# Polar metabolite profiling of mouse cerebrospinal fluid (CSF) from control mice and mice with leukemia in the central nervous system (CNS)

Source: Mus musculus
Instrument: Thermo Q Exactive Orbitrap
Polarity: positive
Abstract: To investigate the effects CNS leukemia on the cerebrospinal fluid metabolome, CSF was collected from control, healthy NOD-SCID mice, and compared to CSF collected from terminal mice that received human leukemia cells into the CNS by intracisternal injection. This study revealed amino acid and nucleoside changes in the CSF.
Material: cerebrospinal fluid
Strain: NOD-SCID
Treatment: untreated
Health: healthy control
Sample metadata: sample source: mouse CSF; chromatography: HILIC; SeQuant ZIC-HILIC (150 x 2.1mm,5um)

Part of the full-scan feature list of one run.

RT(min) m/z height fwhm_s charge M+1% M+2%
2.14 209.054 5.3e7 18 - - -
2.14 179.062 5.2e7 21 1 13 32
2.14 208.060 2.1e7 19 - - -
2.14 240.105 2.0e7 21 - - -
2.14 166.041 1.7e7 22 - - -
2.14 344.227 1.4e7 6 - - -
2.14 235.090 7.6e6 19 - - -
2.14 249.115 5.9e6 14 - - -
2.14 238.118 5.7e6 16 - - -
2.14 238.199 5.6e6 11 1 20 -
2.14 502.242 5.3e6 8 - - -
2.14 222.067 5.2e6 27 - - -
2.14 165.010 4.1e6 19 - - -
2.14 238.076 3.4e6 17 - - -
2.14 236.083 3.1e6 19 - - -
2.17 350.116 3.9e7 10 1 17 4
2.17 302.195 2.7e7 6 1 17 -
2.17 300.201 1.3e7 6 - - -
2.17 283.174 6.1e6 6 - - -
2.17 168.039 5.6e6 22 - - -
2.17 500.226 3.8e6 8 - - -
2.17 699.224 3.5e6 6 - - -
2.17 573.192 3.0e6 8 - - -
2.17 586.274 2.8e6 8 - - -
2.17 572.258 2.7e6 8 - - -
2.19 239.148 7.6e6 11 - - -
2.19 189.046 5.4e6 17 1 15 30
2.19 224.092 3.9e6 18 - - -
2.19 372.098 2.9e6 22 - - -
2.22 224.083 8.0e8 16 1 13 33
2.22 254.093 1.9e8 18 1 13 32
2.22 207.057 1.6e8 19 - - -
2.22 74.096 1.2e7 13 - - -
2.22 210.057 6.5e6 19 - - -
2.22 206.073 5.6e6 16 - - -
2.22 240.069 4.9e6 34 - - -
2.22 225.081 2.8e6 16 - - -
2.27 122.081 1.5e7 11 - - -
2.27 251.084 3.7e6 14 - - -
2.30 265.109 2.6e7 18 1 19 31
